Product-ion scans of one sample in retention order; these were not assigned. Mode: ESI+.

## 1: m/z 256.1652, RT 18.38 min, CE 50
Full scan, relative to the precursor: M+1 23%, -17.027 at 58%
84.081 → 77
112.075 → 92
155.119 → 50
211.144 → 100

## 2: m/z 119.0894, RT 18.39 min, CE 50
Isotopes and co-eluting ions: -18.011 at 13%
43.478 → 44
55.409 → 49
57.097 → 45
73.084 → 100
86.611 → 47
88.072 → 46

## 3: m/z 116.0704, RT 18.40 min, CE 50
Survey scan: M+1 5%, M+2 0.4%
70.065 → 100
116.071 → 19

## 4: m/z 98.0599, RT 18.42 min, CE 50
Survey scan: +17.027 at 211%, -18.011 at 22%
70.065 → 100
98.060 → 51

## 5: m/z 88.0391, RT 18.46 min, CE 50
42.034 → 100
58.714 → 37
88.039 → 49

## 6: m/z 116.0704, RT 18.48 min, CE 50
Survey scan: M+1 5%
70.065 → 100
116.071 → 20

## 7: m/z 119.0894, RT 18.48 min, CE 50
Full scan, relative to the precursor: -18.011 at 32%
73.833 → 84
83.348 → 90
110.554 → 100

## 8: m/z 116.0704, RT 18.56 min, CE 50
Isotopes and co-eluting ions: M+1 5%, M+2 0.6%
70.065 → 100
116.070 → 20

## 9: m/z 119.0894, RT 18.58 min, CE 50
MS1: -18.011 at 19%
61.961 → 98
62.873 → 100

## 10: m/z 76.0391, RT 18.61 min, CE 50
59.068 → 100

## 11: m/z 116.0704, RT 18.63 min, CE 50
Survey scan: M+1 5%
70.065 → 100
116.071 → 21

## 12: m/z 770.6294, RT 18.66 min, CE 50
93.984 → 63
208.586 → 50
211.925 → 54
228.364 → 54
228.387 → 78
228.402 → 100
228.457 → 84
292.237 → 52

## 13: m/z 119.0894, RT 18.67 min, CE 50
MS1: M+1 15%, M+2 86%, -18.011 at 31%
40.521 → 52
57.996 → 62
72.349 → 59
73.084 → 100
110.497 → 52

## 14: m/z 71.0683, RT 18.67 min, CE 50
71.068 → 100

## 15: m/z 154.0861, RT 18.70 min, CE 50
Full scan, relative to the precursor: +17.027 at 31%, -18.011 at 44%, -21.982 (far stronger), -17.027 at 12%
108.081 → 43
154.086 → 100

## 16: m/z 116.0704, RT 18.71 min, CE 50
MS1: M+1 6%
70.065 → 100
116.071 → 20

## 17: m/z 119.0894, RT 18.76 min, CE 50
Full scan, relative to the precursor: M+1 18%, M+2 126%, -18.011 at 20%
49.325 → 94
71.068 → 92
106.678 → 100

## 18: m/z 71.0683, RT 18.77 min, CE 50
44.077 → 6
71.068 → 100

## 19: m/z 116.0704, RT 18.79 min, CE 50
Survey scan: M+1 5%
70.065 → 100
116.071 → 20

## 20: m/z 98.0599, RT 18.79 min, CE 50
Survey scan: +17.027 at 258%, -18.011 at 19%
70.065 → 100
98.060 → 42

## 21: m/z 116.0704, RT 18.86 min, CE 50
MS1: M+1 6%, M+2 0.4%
70.065 → 100
116.070 → 21

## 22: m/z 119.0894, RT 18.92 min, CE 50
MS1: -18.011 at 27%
43.436 → 80
54.791 → 86
58.273 → 100
62.599 → 90
65.460 → 80
66.279 → 83
103.054 → 86

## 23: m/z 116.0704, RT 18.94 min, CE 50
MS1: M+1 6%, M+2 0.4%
70.065 → 100
116.070 → 20

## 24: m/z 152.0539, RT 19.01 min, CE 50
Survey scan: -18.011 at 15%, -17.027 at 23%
43.610 → 80
62.212 → 86
65.747 → 84
80.236 → 83
81.383 → 88
82.801 → 94
92.610 → 100

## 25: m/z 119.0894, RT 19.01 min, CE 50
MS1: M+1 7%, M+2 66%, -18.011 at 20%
40.491 → 95
41.254 → 76
41.320 → 74
41.613 → 74
42.864 → 73
48.381 → 79
77.688 → 91
103.054 → 100
109.661 → 72

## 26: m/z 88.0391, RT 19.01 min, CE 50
42.034 → 100
72.095 → 32
88.039 → 58

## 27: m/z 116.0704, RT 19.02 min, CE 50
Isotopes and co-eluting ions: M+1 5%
70.065 → 100
116.070 → 21

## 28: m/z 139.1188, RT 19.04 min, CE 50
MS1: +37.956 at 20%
40.002 → 100
88.018 → 95

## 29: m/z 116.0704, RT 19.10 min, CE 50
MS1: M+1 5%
70.065 → 100
116.071 → 22

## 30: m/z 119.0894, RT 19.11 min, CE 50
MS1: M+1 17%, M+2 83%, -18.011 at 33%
46.050 → 95
73.084 → 100
86.746 → 82

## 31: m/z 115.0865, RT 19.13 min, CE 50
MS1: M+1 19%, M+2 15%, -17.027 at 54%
57.135 → 6
70.065 → 100
79.272 → 5
115.087 → 7

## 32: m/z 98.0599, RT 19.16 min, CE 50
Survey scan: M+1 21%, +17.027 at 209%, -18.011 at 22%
70.065 → 100
98.060 → 32

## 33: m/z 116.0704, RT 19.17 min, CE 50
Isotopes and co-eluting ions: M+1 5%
70.065 → 100
116.070 → 20

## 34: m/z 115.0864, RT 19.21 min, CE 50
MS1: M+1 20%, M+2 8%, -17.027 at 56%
68.275 → 4
70.065 → 100
115.087 → 5

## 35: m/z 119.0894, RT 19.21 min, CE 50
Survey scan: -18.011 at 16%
41.904 → 99
70.949 → 97
73.084 → 95
103.055 → 100

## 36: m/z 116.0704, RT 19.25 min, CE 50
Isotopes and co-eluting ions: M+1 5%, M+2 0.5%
70.065 → 100
116.071 → 21

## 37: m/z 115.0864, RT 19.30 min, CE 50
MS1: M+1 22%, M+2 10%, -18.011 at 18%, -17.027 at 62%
46.735 → 5
70.065 → 100
115.086 → 5

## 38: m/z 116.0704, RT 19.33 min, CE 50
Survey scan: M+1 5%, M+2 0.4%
70.065 → 100
116.071 → 20

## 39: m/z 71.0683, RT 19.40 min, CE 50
45.115 → 6
71.068 → 100

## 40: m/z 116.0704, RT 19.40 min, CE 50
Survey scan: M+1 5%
70.065 → 100
116.070 → 21

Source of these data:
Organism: Escherichia coli
Instrument: Thermo Orbitrap Exploris 240
Run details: material: culture supernatant; strain: clinical isolate; time: 0 h; dose: 4x MIC
Study: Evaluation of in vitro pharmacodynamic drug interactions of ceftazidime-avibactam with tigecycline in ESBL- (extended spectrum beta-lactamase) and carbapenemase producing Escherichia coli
